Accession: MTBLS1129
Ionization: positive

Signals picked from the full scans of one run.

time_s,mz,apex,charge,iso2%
184,282.907,3.9e3,-,-
184,257.979,9.2e3,-,-
184,145.001,2.7e3,-,-
184,498.805,2.4e3,2,-
185,245.917,2.5e3,-,-
185,652.413,3.1e3,1,-
185,104.008,1.6e3,-,-
186,223.987,1.6e3,-,-
186,326.067,3.6e3,1,-
186,255.010,1.9e3,-,-
186,216.089,1.9e3,-,-
186,229.945,1.9e3,-,-
186,241.999,2.8e3,-,-
187,271.151,2.4e3,-,-
187,249.918,2.3e3,-,-
187,726.343,2.3e3,2,-
187,394.859,1.6e3,-,-
187,726.337,2.2e3,2,-
187,307.937,1.7e3,-,-
188,282.907,4.5e3,-,-
188,282.903,4.0e3,-,-
189,299.893,2.0e3,-,-
189,696.431,1.7e3,-,-
189,713.419,5.4e3,1,-
189,357.214,3.0e3,-,-
189,291.112,1.8e3,-,-
190,217.107,8.4e3,-,-
190,173.078,3.5e3,-,-
190,247.891,1.5e3,-,-
190,173.082,3.2e3,-,-
190,223.112,2.5e3,-,-
190,266.929,1.6e3,-,-
190,301.075,2.8e3,-,-
190,460.256,1.8e3,-,-
190,275.984,1.6e3,-,-
190,875.012,1.8e3,-,-
190,875.212,1.8e3,-,-
191,241.105,1.0e4,-,-
191,594.285,1.7e3,1,-
191,223.987,1.6e3,-,-
191,740.460,1.6e3,-,-
191,219.899,2.6e3,-,-
191,56.966,2.6e3,-,-
192,282.907,4.2e3,-,-
192,236.995,2.7e3,-,-
192,229.942,1.8e3,-,-
192,115.962,1.7e3,-,-
192,394.853,1.5e3,-,-
192,219.896,2.7e3,-,-
192,241.995,2.7e3,-,-
192,125.037,2.2e3,-,-
193,188.069,3.2e3,-,-
193,271.114,1.1e4,1,-
193,236.073,2.5e3,-,-
194,126.989,4.7e3,-,-
194,339.071,1.6e3,-,-
194,256.954,3.4e3,-,-
194,298.038,3.1e3,-,-
194,216.083,1.8e3,-,-
194,320.120,1.8e3,-,-
194,168.565,1.6e3,-,-
195,255.010,1.8e3,-,-
195,402.890,1.8e3,-,-
195,267.156,2.2e3,-,-
196,367.041,4.9e3,-,-
196,445.085,3.4e3,-,-
196,258.130,2.4e3,-,-
196,446.014,2.4e3,-,-
196,464.025,2.2e3,-,-
196,389.021,2.1e3,-,-
196,411.003,1.9e3,-,-
196,529.000,1.9e3,-,-
196,197.036,1.7e3,-,-
196,275.984,1.6e3,-,-
196,472.020,3.5e3,-,-
196,595.961,2.3e3,-,-
196,190.003,2.1e3,-,-
196,171.056,1.9e3,-,-
196,295.056,1.7e3,-,-
196,236.070,2.1e3,-,-
197,268.187,1.6e3,-,-
197,786.596,2.0e3,1,-
198,257.975,8.3e3,-,-
198,203.063,1.0e4,-,-
198,315.076,3.8e3,-,-
198,144.982,2.4e3,-,-
198,385.902,2.0e3,-,-
198,249.918,2.4e3,-,-
199,271.916,3.2e3,-,-
199,168.023,2.9e3,-,-
199,219.896,2.7e3,-,-
199,229.142,2.6e3,-,-
199,112.006,1.8e3,-,-
199,234.147,5.8e3,-,-
199,195.960,1.8e3,-,-
199,402.893,1.7e3,-,-
199,285.131,7.1e3,-,-
199,857.572,1.6e3,-,-
200,369.145,4.3e3,1,-
200,282.903,3.9e3,-,-
200,870.012,2.4e3,-,-
200,341.131,2.4e3,-,-
200,247.083,3.2e3,-,-
200,271.913,3.0e3,-,-
200,869.814,2.8e3,-,-
200,725.013,2.2e3,-,-
200,725.185,2.1e3,-,-
200,869.609,2.0e3,-,-
200,870.213,2.0e3,-,-
200,846.568,1.7e3,-,-
200,651.058,7.1e3,-,-
200,846.269,6.7e3,-,-
200,939.959,6.4e3,-,-
200,705.475,6.1e3,-,-
200,651.207,5.1e3,-,-
200,705.644,2.7e3,-,-
200,651.366,2.6e3,-,-
200,857.370,1.7e3,-,-
200,857.474,1.7e3,-,-
200,939.517,1.5e3,1,-
201,845.968,1.0e4,-,-
201,769.517,6.3e3,-,-
201,712.153,2.4e3,-,-
201,905.917,2.4e3,-,-
201,714.730,1.8e3,-,-
201,849.861,1.8e3,-,-
201,939.846,6.0e3,-,-
201,939.739,4.7e3,-,-
201,271.916,3.0e3,-,-
201,277.141,2.5e3,-,-
201,858.609,2.3e3,-,-
201,940.409,2.3e3,-,-
201,858.815,1.9e3,-,-
201,906.101,1.9e3,-,-
201,715.347,1.8e3,3,-
201,664.682,1.5e3,-,-
201,858.407,3.0e3,-,-
201,245.914,2.8e3,-,-
201,715.508,2.5e3,3,-
201,858.214,2.1e3,-,-
201,832.798,3.3e3,-,-
201,996.410,1.7e3,-,-
202,940.073,6.0e3,-,-
202,833.000,2.3e3,-,-
202,694.170,1.9e3,-,-
202,282.907,4.2e3,-,-
202,241.149,2.9e3,-,-
202,832.596,2.4e3,-,-
202,694.332,1.6e3,-,-
202,942.403,3.7e3,-,-
202,940.297,3.1e3,-,-
202,240.972,2.3e3,-,-
203,257.135,5.3e3,-,-
203,940.180,5.1e3,-,-
203,942.393,3.9e3,2,-
203,641.246,1.9e3,3,-
203,998.749,4.8e3,-,-
203,229.142,2.1e3,-,-
203,732.561,1.6e3,-,-
203,998.874,3.7e3,-,-
203,341.132,3.3e3,-,-
203,236.073,2.2e3,-,-
203,302.929,2.0e3,-,-
204,298.039,2.9e3,-,-
204,830.671,2.8e3,-,-
204,241.995,2.2e3,-,-
204,830.357,3.2e3,-,-
204,922.621,1.9e3,-,-
204,587.284,1.6e3,-,-
204,922.392,2.0e3,-,-
204,734.565,1.6e3,-,-
205,998.942,3.1e3,-,-
205,922.500,1.8e3,3,-
205,268.087,1.7e3,-,-
205,258.133,1.6e3,-,-
206,194.153,6.5e3,-,-
206,922.730,1.9e3,-,-
207,185.022,9.3e3,-,-
207,299.897,2.0e3,-,-
207,115.961,1.8e3,-,-
207,217.101,1.7e3,-,-
207,204.889,2.3e3,-,-
207,223.990,1.7e3,-,-
207,328.897,1.6e3,-,-
207,282.907,4.1e3,-,-
207,998.879,2.3e3,-,-
207,199.952,1.5e3,-,-
208,154.003,3.1e3,-,-
209,229.139,5.2e3,1,-
209,271.913,3.2e3,-,-
209,236.164,2.5e3,-,-
209,585.272,2.4e3,-,-
209,258.130,1.5e3,-,-
209,371.268,2.7e3,-,-
209,299.898,1.8e3,-,-
209,103.955,1.6e3,-,-
210,199.188,3.9e3,-,-
210,213.159,2.0e3,-,-
210,331.209,1.0e4,1,-
210,278.027,2.4e3,-,-
211,98.984,5.1e3,-,-
211,183.077,3.7e3,-,-
211,274.965,3.4e3,-,-
211,177.952,2.7e3,-,-
211,205.059,2.7e3,-,-
211,307.933,1.7e3,-,-
211,280.099,8.1e3,-,-
211,100.111,3.6e3,-,-
211,275.983,2.4e3,-,-
211,165.980,1.6e3,-,-
211,90.526,5.3e3,-,-
211,167.548,3.8e3,-,-
211,126.102,2.7e3,-,-
211,147.034,2.4e3,-,-
211,288.254,1.7e3,-,-
212,156.041,5.3e3,-,-
212,247.891,1.7e3,-,-
212,232.927,1.0e4,-,-
212,255.006,1.8e3,-,-
213,171.149,7.5e3,-,-
213,258.979,1.6e3,-,-
213,219.214,6.5e3,-,-
213,299.892,1.8e3,-,-
214,712.045,1.6e3,3,-
214,648.766,2.7e3,2,-
214,195.963,1.7e3,-,-
214,174.184,1.6e3,-,-
214,241.995,2.5e3,-,-
214,643.405,1.6e3,-,-
215,761.590,1.9e3,-,-
215,255.010,1.9e3,-,-
215,402.893,1.8e3,-,-
215,271.916,3.1e3,-,-
215,245.914,2.8e3,-,-
215,218.974,2.7e3,-,-
215,209.201,2.6e3,-,-
215,203.034,2.6e3,-,-
215,240.965,2.1e3,-,-
215,788.621,1.6e3,-,-
215,258.133,1.5e3,-,-
216,282.907,4.3e3,-,-
216,219.899,3.4e3,-,-
216,195.958,1.9e3,-,-
216,96.960,1.8e3,-,-
216,223.987,1.6e3,-,-
217,703.575,6.8e3,-,-
217,236.168,6.2e3,1,-
217,705.583,1.7e3,-,-
217,312.037,1.6e3,-,-
217,199.129,6.9e3,-,-
217,295.048,6.3e3,-,-
217,371.265,4.2e3,-,-
217,105.032,1.7e3,-,-
218,236.999,3.1e3,-,-
218,704.578,2.8e3,-,-
218,186.222,1.7e3,-,-
218,272.936,1.0e4,-,-
219,312.152,2.6e3,-,-
219,399.772,2.5e3,-,-
219,788.613,1.7e3,-,-
219,234.203,4.1e3,-,-
219,182.985,2.0e3,-,-
219,331.203,1.9e3,-,-
219,302.926,2.0e3,-,-
219,299.892,1.8e3,-,-
219,731.457,1.8e3,-,-
219,725.555,1.8e3,-,-
219,307.938,1.7e3,-,-
219,288.923,1.5e3,-,-
220,258.130,1.6e3,-,-
220,236.073,2.1e3,-,-
220,240.968,2.1e3,-,-
221,409.111,1.7e3,-,-
221,167.550,3.3e3,-,-
221,788.624,2.0e3,-,-
222,371.765,2.0e3,-,-
222,522.999,1.6e3,-,-
222,216.083,1.9e3,-,-
222,241.995,2.3e3,-,-
222,223.987,1.8e3,-,-
222,258.130,1.6e3,-,-
223,260.925,3.2e3,-,-
223,537.677,1.7e3,3,-
223,195.961,1.6e3,-,-
223,229.142,2.0e3,-,-
224,552.353,1.7e3,3,-
224,245.917,2.4e3,-,-
225,177.951,2.5e3,-,-
225,787.611,2.4e3,-,-
225,229.139,2.2e3,-,-
225,567.362,1.6e3,-,-
225,249.918,2.4e3,-,-
225,247.891,1.8e3,-,-
225,167.548,3.3e3,-,-
226,280.095,2.1e3,-,-
226,264.121,6.9e3,-,-
226,326.083,5.3e3,-,-
226,173.929,2.6e3,-,-
226,328.082,1.6e3,-,-
227,282.907,4.4e3,-,-
227,734.572,2.2e3,-,-
227,299.893,1.8e3,-,-
227,195.961,1.6e3,-,-
227,165.046,4.1e3,-,-
227,219.896,3.8e3,-,-
227,241.999,2.2e3,-,-
227,783.573,2.1e3,-,-
227,282.903,4.1e3,-,-
227,733.560,2.1e3,-,-
228,385.146,7.4e3,1,-
228,82.014,4.1e3,-,-
228,401.112,2.2e3,-,-
228,398.761,3.0e3,-,-
228,240.965,2.0e3,-,-
228,223.987,1.7e3,-,-
228,245.914,2.5e3,-,-
228,236.073,2.1e3,-,-
228,115.963,2.0e3,-,-
228,845.457,1.7e3,3,-
228,269.133,1.6e3,-,-
228,302.926,1.6e3,-,-
229,845.621,2.4e3,-,-
229,255.010,2.2e3,-,-
229,845.961,1.6e3,-,-
229,788.609,2.8e3,-,-
229,785.588,2.6e3,-,-
230,204.174,4.3e3,-,-
230,115.961,2.4e3,-,-
230,399.769,4.4e3,-,-
230,759.572,4.1e3,-,-
230,676.796,1.8e3,-,-
230,229.942,1.7e3,-,-
230,315.177,4.8e3,-,-
230,478.327,2.5e3,-,-
230,411.769,1.6e3,-,-
230,171.992,4.4e3,-,-
230,271.916,2.5e3,-,-
230,247.894,1.8e3,-,-
231,194.153,6.5e3,-,-
231,125.037,2.0e3,-,-
231,389.252,2.7e3,-,-
231,217.101,1.5e3,-,-
231,788.620,3.2e3,-,-
231,240.965,1.9e3,-,-
232,754.529,2.6e3,-,-
232,806.565,2.1e3,-,-
232,353.233,2.3e3,-,-
232,400.271,2.3e3,-,-
232,393.224,1.8e3,-,-
232,236.070,1.6e3,-,-
233,218.974,2.3e3,-,-
233,810.600,4.3e3,-,-
233,785.586,2.6e3,-,-
234,732.554,3.6e3,-,-
234,806.568,2.6e3,-,-
235,758.568,9.6e3,-,-
235,768.558,2.5e3,-,-
235,735.579,1.8e3,-,-
236,812.619,1.8e3,-,-
236,785.402,1.6e3,-,-
236,785.587,3.4e3,-,-
236,725.546,2.0e3,-,-
236,734.567,3.5e3,-,-
236,137.987,2.6e3,-,-
237,806.565,3.7e3,1,-
237,832.574,2.7e3,-,-
237,703.569,2.2e3,-,-
237,784.582,7.0e3,-,-
237,780.551,6.2e3,1,-
238,808.581,7.9e3,1,-
238,788.617,6.2e3,-,-
238,657.230,2.2e3,-,-
238,832.588,2.8e3,-,-
238,812.609,3.0e3,-,-
238,754.536,2.2e3,-,-
238,834.591,1.6e3,-,-
239,810.598,6.9e3,1,-
239,787.605,5.3e3,-,-
239,783.572,4.8e3,-,-
239,841.515,3.9e3,-,-
239,724.525,2.7e3,-,-
239,757.558,2.1e3,-,-
239,725.542,2.0e3,-,-
239,762.604,1.9e3,-,-
239,271.916,1.6e3,-,-
239,841.284,4.3e3,-,-
239,946.630,1.6e3,-,-
239,797.108,4.2e3,-,-
239,789.625,2.4e3,-,-
240,744.561,2.5e3,-,-
240,657.240,2.4e3,-,-
240,688.553,3.6e3,-,-
241,756.545,3.0e3,-,-
241,946.439,2.1e3,-,-
241,101.950,8.2e3,-,-
241,318.876,8.1e3,-,-
241,229.144,3.7e3,-,-
241,657.231,2.8e3,-,-
241,412.777,2.6e3,2,-
241,247.891,1.7e3,-,-
